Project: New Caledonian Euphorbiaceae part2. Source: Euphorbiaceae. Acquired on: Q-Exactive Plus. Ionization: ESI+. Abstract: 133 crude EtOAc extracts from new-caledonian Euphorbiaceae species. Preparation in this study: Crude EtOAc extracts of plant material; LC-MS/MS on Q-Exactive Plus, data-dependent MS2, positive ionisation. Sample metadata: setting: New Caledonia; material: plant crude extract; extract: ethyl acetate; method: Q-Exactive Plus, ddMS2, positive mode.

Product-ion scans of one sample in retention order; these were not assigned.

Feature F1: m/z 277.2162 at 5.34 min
strong (>30%): 79.0547 81.0704 93.0703 107.0858 121.1013 135.1168
medium (5-30%): 55.0549 67.0548 69.0705 83.0860 91.0545 95.0859 105.0702 109.1014 119.0857 131.0851 133.1013 147.1166 149.1323 161.1322 163.1480 277.2161

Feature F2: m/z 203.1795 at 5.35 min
strong (>30%): 95.0859 107.0858 109.1014 147.1167 203.1793
medium (5-30%): 67.0548 69.0704 81.0704 84.9602 91.0547 93.0703 105.0702 119.0857 121.1012 123.1170 133.1013 161.1323 162.9731 175.1485 180.9841
weak (<5%): 102.0915 148.1200

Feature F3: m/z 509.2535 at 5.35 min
strong (>30%): 231.0649 249.0755 297.0750 315.1224 369.1330
medium (5-30%): 121.0648 147.0440 151.1113 165.0183 177.0176 189.0176 195.0285 232.0679 250.0796 257.0803 267.0864 297.1111 298.0780 351.1224 353.1742 370.1351 371.1874

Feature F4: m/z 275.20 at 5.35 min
strong (>30%): 63.9188 67.0548 81.0704 91.0547 93.0702 95.0860 105.0702 109.1016 119.0855 133.1012 145.1014 147.1171 275.1999
medium (5-30%): 63.9151 69.0705 79.0548 99.0810 107.0859 121.1015 131.0859 135.0808 159.1170

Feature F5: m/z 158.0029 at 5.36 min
strong (>30%): 97.0079 106.9922 115.9642 125.0025
medium (5-30%): 55.9351 74.9380 76.9334 78.9975 92.9484 102.0916 117.9596 128.9508 133.9745
weak (<5%): 90.9480 94.9438 116.9605 130.0078 135.9453 135.9698 146.9610 148.0183 158.0029

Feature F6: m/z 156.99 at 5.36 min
strong (>30%): 74.9380 106.9922 115.9642 125.0025
medium (5-30%): 78.9975 92.9484 97.0079 133.9745
weak (<5%): 72.9377 110.0715 113.9637 114.9657 116.9725 126.9557 142.0773 156.9907

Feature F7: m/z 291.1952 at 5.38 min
strong (>30%): 55.0549 67.0548 79.0547 81.0704 91.0546 97.1015 105.0701 107.0858 119.0856 131.0855 145.1011 147.0804 249.1842
medium (5-30%): 83.0859 93.0703 95.0857 107.0496 109.1015 117.0700 125.0963 143.0853 273.1835

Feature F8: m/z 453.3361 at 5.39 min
strong (>30%): 81.0704 93.0703 95.0858 105.0701 107.0858 109.1013 119.0855 121.1011 123.1170 133.1012 135.1169 145.1010 147.1167 159.1166 161.1323 173.1321 175.1479 187.1479 189.1640 201.1638 213.1637 215.1783

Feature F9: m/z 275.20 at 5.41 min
strong (>30%): 81.0704 91.0546 105.0701 119.0857 133.1012 147.1168 275.2003
medium (5-30%): 55.0549 67.0548 69.0705 79.0547 93.0702 95.0859 107.0858 121.1014 131.0856 145.1011 149.0960 159.1169 161.1321 173.1323 257.1895

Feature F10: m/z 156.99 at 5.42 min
strong (>30%): 74.9380 115.9642 125.0026
medium (5-30%): 78.9975 92.9484 97.0079 106.9922 133.9746
weak (<5%): 72.9376 110.0715 114.9662 116.9725 142.0778 156.9904

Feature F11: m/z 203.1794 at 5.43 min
strong (>30%): 95.0858 107.0857 109.1014 133.1011 147.1167 203.1792
medium (5-30%): 67.0549 69.0704 81.0703 84.9601 91.0547 93.0702 105.0701 119.0856 121.1013 123.1168 145.1008 161.1323 162.9733 175.1480 180.9840
weak (<5%): 143.0851

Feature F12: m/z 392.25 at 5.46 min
strong (>30%): 149.0237
medium (5-30%): 57.0706 71.0862 137.0600 150.0269 392.2501
weak (<5%): 54.9844 107.0859 119.0856 138.1540 184.9930

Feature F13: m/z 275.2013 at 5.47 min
strong (>30%): 81.0703 91.0546 105.0702 119.0857 133.1012 147.1167 219.1742 275.2003
medium (5-30%): 55.0549 63.8833 67.0548 69.0705 79.0548 83.0860 93.0702 95.0859 107.0859 131.0855 145.1012 159.1167 161.1323 173.1326

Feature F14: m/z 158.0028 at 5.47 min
strong (>30%): 97.0079 106.9922 115.9642 125.0026
medium (5-30%): 55.9351 74.9381 76.9334 78.9975 92.9484 102.0916 117.9596 128.9508 133.9746
weak (<5%): 63.0027 94.9439 116.9606 130.0077 135.9455 135.9698 146.9613 148.0183 158.0032

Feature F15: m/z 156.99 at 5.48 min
strong (>30%): 74.9381 115.9642 125.0026
medium (5-30%): 78.9975 92.9485 97.0079 106.9922 133.9746
weak (<5%): 72.9377 102.0915 110.0714 116.9728 126.9554 156.9909

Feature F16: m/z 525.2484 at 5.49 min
strong (>30%): 195.0293 231.0655 249.0762 297.0765 369.1341
medium (5-30%): 107.0498 109.1017 121.0652 147.0441 177.0183 191.0348 192.0423 207.0296 233.0456 267.0865 298.0801 351.1236 370.1375
weak (<5%): 69.0707 107.0863 179.0346 189.0185

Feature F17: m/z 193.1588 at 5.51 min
strong (>30%): 69.0705 71.0497 93.0703 95.0859 107.0858 109.0650 119.0857 123.1169 133.1012 135.1168 175.1480 193.1586
medium (5-30%): 81.0703 85.0652 95.0495 97.1014 105.0701 109.1013 111.1170 123.0806 137.0960 149.1325

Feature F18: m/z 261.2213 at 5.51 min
strong (>30%): 79.0548 81.0703 93.0702 95.0858 105.0704 107.0858 109.1015 119.0857 121.1013 133.1013 135.1169 145.1009 147.1170 149.1326 159.1169 161.1323 173.1321 175.1480 187.1479 203.1793 243.2103 261.2211

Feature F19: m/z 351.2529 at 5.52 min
strong (>30%): 67.0548 69.0705 71.0861 79.0547 81.0704 93.0702 95.0858 99.0808 107.0859 151.1119 231.0653
medium (5-30%): 55.0550 57.0341 83.0859 91.0546 105.0704 109.1014 119.0855 121.1014 133.1010 135.1170 161.1323

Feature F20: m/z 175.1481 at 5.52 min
strong (>30%): 119.0856 133.1012 175.1480
medium (5-30%): 69.0704 81.0704 95.0859 105.0702 107.0858 133.9302 147.1167 151.9404
weak (<5%): 55.0548 91.0546 93.0702 116.9720 125.0025 131.0854 134.1046 134.9546 147.0804 152.9644 160.1241

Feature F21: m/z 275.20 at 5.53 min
strong (>30%): 55.0549 67.0548 69.0704 79.0547 81.0704 83.0859 91.0545 93.0702 95.0859 105.0701 107.0856 109.1013 119.0856 133.1011 145.1011 147.1167 149.0960 151.0386 159.1170 275.2001
medium (5-30%): 117.0697 121.1015

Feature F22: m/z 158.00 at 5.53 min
strong (>30%): 97.0079 106.9921 115.9642 125.0025
medium (5-30%): 55.9350 74.9380 76.9334 78.9975 92.9484 102.0916 117.9596 128.9507 133.9746
weak (<5%): 94.9438 95.0496 116.9604 130.0079 135.9451 135.9700 146.9610 148.0182 158.0026

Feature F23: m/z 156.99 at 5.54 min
strong (>30%): 74.9381 115.9643 125.0026
medium (5-30%): 78.9975 92.9485 97.0079 106.9922 133.9746
weak (<5%): 110.0714 113.9638 116.9728 134.0670 142.0775 156.9904

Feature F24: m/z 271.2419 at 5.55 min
strong (>30%): 95.0859 109.1015 159.1169 201.1637 215.1794 271.2418
medium (5-30%): 63.9381 69.0706 81.0704 107.0859 119.0858 121.1014 123.1171 133.1013 145.1013 147.1169 161.1323 163.1482 173.1324 175.1482 187.1479 229.1951

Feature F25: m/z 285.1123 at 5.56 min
strong (>30%): 179.0855 225.0909 240.0779 285.1119
medium (5-30%): 116.9719 147.0436 155.0856 165.0185 180.0890 181.1014 183.0806 197.0964 207.0802 209.0961 210.0677 211.0739 212.0832 224.0832 233.8994 237.0913 238.8783 243.1013

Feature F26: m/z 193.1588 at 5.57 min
strong (>30%): 69.0705 93.0703 95.0496 107.0858 109.0651 119.0857 133.1012 135.1169 175.1482 193.1587
medium (5-30%): 64.0195 71.0497 81.0705 85.0653 95.0860 97.1017 105.0701 109.1015 123.0806 123.1169 137.0961 149.1328

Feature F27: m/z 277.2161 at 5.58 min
strong (>30%): 67.0548 79.0547 81.0703 93.0702 95.0858 107.0857 121.1012 135.1168
medium (5-30%): 55.0547 69.0704 83.0858 91.0546 105.0699 109.1013 119.0856 133.1011 137.0598 147.1168 149.1323 151.0750 179.0701 277.2158

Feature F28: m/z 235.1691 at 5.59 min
strong (>30%): 57.0705 179.1065 235.1690
weak (<5%): 58.0738 81.0702 93.0700 95.0857 121.1012 123.0440 133.1011 180.1098 219.1369

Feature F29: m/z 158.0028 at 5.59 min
strong (>30%): 97.0079 106.9922 115.9643 125.0026
medium (5-30%): 55.9351 74.9381 76.9335 78.9975 92.9485 102.0917 117.9596 128.9508 133.9746
weak (<5%): 63.9109 94.9439 116.9604 130.0079 135.9453 135.9699 146.9612 148.0183 158.0027

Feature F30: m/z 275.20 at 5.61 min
strong (>30%): 79.0548 81.0705 91.0546 93.0703 95.0859 105.0702 107.0859 119.0857 131.0856 133.1012 145.1011 147.1168 275.2003
medium (5-30%): 55.0549 67.0549 69.0705 83.0860 109.1015 121.1013 149.0960 159.1169 161.1326

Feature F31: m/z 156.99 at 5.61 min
strong (>30%): 74.9381 115.9643
medium (5-30%): 92.9485 97.0079 106.9922 125.0026 133.9746
weak (<5%): 78.9976 110.0716 113.9638 116.9730 142.0777 156.9904

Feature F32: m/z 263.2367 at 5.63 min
strong (>30%): 67.0548 81.0703 95.0859 109.1014
medium (5-30%): 57.0706 69.0705 71.0860 79.0547 83.0859 93.0702 107.0857 119.0856 121.1013 123.1168 133.1011 135.1168 147.1167 149.1324 161.1322 175.1480 245.2259 263.2363

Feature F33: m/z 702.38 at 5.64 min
strong (>30%): 539.3185 540.3224 702.3747
medium (5-30%): 347.0941
weak (<5%): 185.0417 259.0785 421.1322 541.3250

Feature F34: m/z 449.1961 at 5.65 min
strong (>30%): 137.0596 189.0180 207.0287
medium (5-30%): 105.0337 121.0650 138.0287 208.0324 211.0573 215.0333 309.0757
weak (<5%): 81.0704 93.0700 107.0494 109.1016 139.0361 151.0758 163.0751 189.0909 190.0216 203.0329 203.1063 403.2063

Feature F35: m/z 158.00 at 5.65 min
strong (>30%): 97.0079 106.9922 115.9642 125.0025
medium (5-30%): 55.9351 74.9380 76.9334 78.9975 92.9484 102.0916 117.9596 128.9508 133.9746
weak (<5%): 63.0027 94.9439 116.9605 130.0079 135.9455 135.9700 146.9608 148.0180 158.0025

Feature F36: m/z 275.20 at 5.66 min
strong (>30%): 81.0703 91.0546 93.0701 95.0858 105.0701 119.0856 133.1011 147.1166 275.1998
medium (5-30%): 55.0549 67.0548 69.0704 79.0546 83.0859 107.0856 109.1012 121.1012 131.0854 145.1011 149.0961 159.1165 161.1321

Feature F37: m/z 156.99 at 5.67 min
strong (>30%): 74.9381 115.9643
medium (5-30%): 92.9485 97.0080 106.9923 125.0026 133.9747
weak (<5%): 72.9377 78.9975 110.0715 116.9729 142.0776 156.9905

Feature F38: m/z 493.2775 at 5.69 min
strong (>30%): 391.2085
medium (5-30%): 121.0649 177.0179 195.0285 233.0805 297.0753 298.0780 392.2116 409.2194
weak (<5%): 107.0493 137.0593 147.0438 165.0183 178.0218 196.0321 231.0656 234.0844 251.0901 299.1270 317.1372 353.1376

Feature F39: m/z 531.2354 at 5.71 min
strong (>30%): 499.2088
medium (5-30%): 294.0510 319.0578 323.0879 375.1198 500.2129
weak (<5%): 81.0704 93.0702 95.0857 107.0851 109.1012 121.1010 133.1013 201.9875 255.0618 307.0597 320.0620 362.1130 376.1243 379.1528 443.1454

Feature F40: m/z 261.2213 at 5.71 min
strong (>30%): 67.0549 79.0547 81.0704 93.0703 95.0859 105.0702 107.0858 109.1014 119.0857 121.1013 133.1012 135.1169 145.1011 147.1168 149.1325 161.1324 163.1481 243.2105 261.2210
medium (5-30%): 69.0705 159.1166 203.1794

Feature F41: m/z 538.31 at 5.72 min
strong (>30%): 538.3069
medium (5-30%): 63.9904 185.0415
weak (<5%): 92.8738 128.8709 147.1177 159.0234 164.2052 259.0789 301.2006 315.0522 375.2512 385.6756

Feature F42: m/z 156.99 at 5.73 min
strong (>30%): 74.9381 115.9643
medium (5-30%): 92.9485 97.0080 106.9923 125.0027 133.9747
weak (<5%): 78.9976 110.0716 116.9729 142.0780 156.9908

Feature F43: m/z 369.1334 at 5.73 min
strong (>30%): 193.0132 211.0237 249.0758 313.0705
medium (5-30%): 107.0495 121.0650 177.0185 195.0289 231.0652 297.0746 312.0592
weak (<5%): 67.0549 81.0703 93.0701 95.0858 107.0858 135.0806 194.0164 219.0285 267.0858 296.2946 314.0724

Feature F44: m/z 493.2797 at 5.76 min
strong (>30%): 313.1620
medium (5-30%): 121.0650 195.0290 233.0807 297.0755 298.0793 314.1657
weak (<5%): 63.8856 95.0859 107.0494 109.1014 111.0441 123.1170 147.0444 177.0186 181.1222 196.0330 203.1043 234.0842 295.1514 299.1278 391.2079

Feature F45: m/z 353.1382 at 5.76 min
strong (>30%): 177.0181 195.0288 233.0807
medium (5-30%): 107.0495 121.0650 251.0913 297.0756
weak (<5%): 57.0707 67.0548 81.0704 93.0702 95.0859 107.0857 109.1016 121.1012 135.1164 178.0217 191.0336 196.0321 203.0334 234.0842 298.0793

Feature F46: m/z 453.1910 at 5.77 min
strong (>30%): 109.1015 121.0649 195.0288
medium (5-30%): 69.0705 81.0704 95.0859 107.0494 107.0859 123.1170 147.0438 163.0388 177.0180 179.0334 193.0132 211.0236 217.0495 229.0497 235.0599 297.0757 298.0801 315.1227 337.1068

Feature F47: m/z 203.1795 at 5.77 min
strong (>30%): 81.0704 95.0859 105.0702 109.1015 119.0857 133.1012 147.1168 203.1794
medium (5-30%): 67.0549 69.0705 84.9602 91.0546 93.0704 107.0858 121.1013 123.1171 135.1168 148.1200 161.1325 162.9730 175.1483 180.9839

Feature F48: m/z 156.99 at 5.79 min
strong (>30%): 74.9381 115.9643
medium (5-30%): 92.9485 97.0080 106.9922 125.0026 133.9746
weak (<5%): 78.9975 110.0715 116.9730 142.0777 156.9906

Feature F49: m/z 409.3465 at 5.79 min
strong (>30%): 95.0859 107.0858 109.1014 121.1013 133.1012 149.1324 163.1480 175.1481 177.1637 189.1637 203.1793 205.1585
medium (5-30%): 81.0704 93.0703 105.0701 119.0857 123.1169 135.1169 147.1167 161.1323 163.1116 187.1480

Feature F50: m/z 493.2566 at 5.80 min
strong (>30%): 195.0289 233.0807 297.0756
medium (5-30%): 121.0650 177.0180 251.0912 298.0790 299.1269 353.1379
weak (<5%): 107.0493 109.1014 123.1170 135.1170 165.0181 196.0328 203.0342 234.0844 313.1625 317.1394 353.1920 354.1426 419.1836

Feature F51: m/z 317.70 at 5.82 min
strong (>30%): 56.9654 81.0703 85.0658 97.9917 109.1013 161.0963 177.8270 198.1845 216.1530 225.1588 251.7490

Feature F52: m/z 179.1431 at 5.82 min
strong (>30%): 67.0549 79.0548 81.0704 83.0496 91.0547 93.0703 95.0859 97.0651 105.0702 119.0857 179.1429
medium (5-30%): 55.0550 69.0705 81.0340 83.0860 107.0858 109.1015 113.0963 133.1012 135.1168 155.9747 161.1323

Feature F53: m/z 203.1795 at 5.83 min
strong (>30%): 81.0705 95.0860 105.0703 109.1015 119.0858 133.1013 147.1169 203.1795
medium (5-30%): 67.0549 69.0705 83.0862 84.9602 91.0547 93.0704 107.0859 121.1014 123.1171 148.1200 161.1324 175.1482
weak (<5%): 135.1169 162.9736

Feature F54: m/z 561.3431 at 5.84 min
strong (>30%): 297.1829
medium (5-30%): 177.0884 193.0837 203.1043 229.1194 298.1845 397.2338
weak (<5%): 58.8930 105.0704 121.1017 149.0570 161.0578 189.0888 243.1360 257.1521 261.1447 351.0947 379.2242

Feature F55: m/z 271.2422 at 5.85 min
strong (>30%): 95.0860 109.1015 119.0857 121.1015 161.1326 175.1482 201.1638 215.1796 271.2421
medium (5-30%): 81.0704 107.0859 123.1171 133.1014 135.1170 145.1013 147.1169 149.1325 159.1169 163.1480 173.1326 187.1481 229.1952

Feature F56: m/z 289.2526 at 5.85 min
strong (>30%): 69.0705 81.0704 95.0860 107.0859 109.1014 119.0857 121.1014 123.1170 133.1013 147.1167 161.1325 175.1484 179.1430
medium (5-30%): 93.0703 105.0702 125.0963 135.1169 159.1170 189.1637 201.1639 215.1799 271.2421

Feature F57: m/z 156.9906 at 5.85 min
strong (>30%): 74.9380 115.9642
medium (5-30%): 92.9484 97.0079 106.9922 125.0025 133.9746
weak (<5%): 78.9975 110.0713 116.9726 142.0780 156.9903

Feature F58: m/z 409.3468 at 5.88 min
strong (>30%): 95.0860 107.0859 109.1015 121.1014 133.1013 149.1327 175.1481 177.1639 203.1796 205.1588
medium (5-30%): 81.0704 93.0703 119.0859 123.1169 135.1170 145.1012 147.1169 161.1324 163.1118 163.1482 187.1481 189.1638

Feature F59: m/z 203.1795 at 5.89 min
strong (>30%): 81.0704 95.0860 105.0703 109.1015 133.1013 147.1169 203.1795
medium (5-30%): 69.0705 84.9602 93.0704 107.0859 119.0858 121.1015 123.1171 161.1325 175.1481
weak (<5%): 55.0548 67.0550 83.0858 91.0546 135.1171 148.1204

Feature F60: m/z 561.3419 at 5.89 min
strong (>30%): 161.0574 229.1199
medium (5-30%): 63.9203 63.9242 193.0832 257.1519 297.1819 313.1782 329.2082 379.2240 395.2553 397.2349
weak (<5%): 133.0626 177.0882 230.1227 243.1352 245.1147 261.1464 271.1675 298.1877 311.1970 329.1721
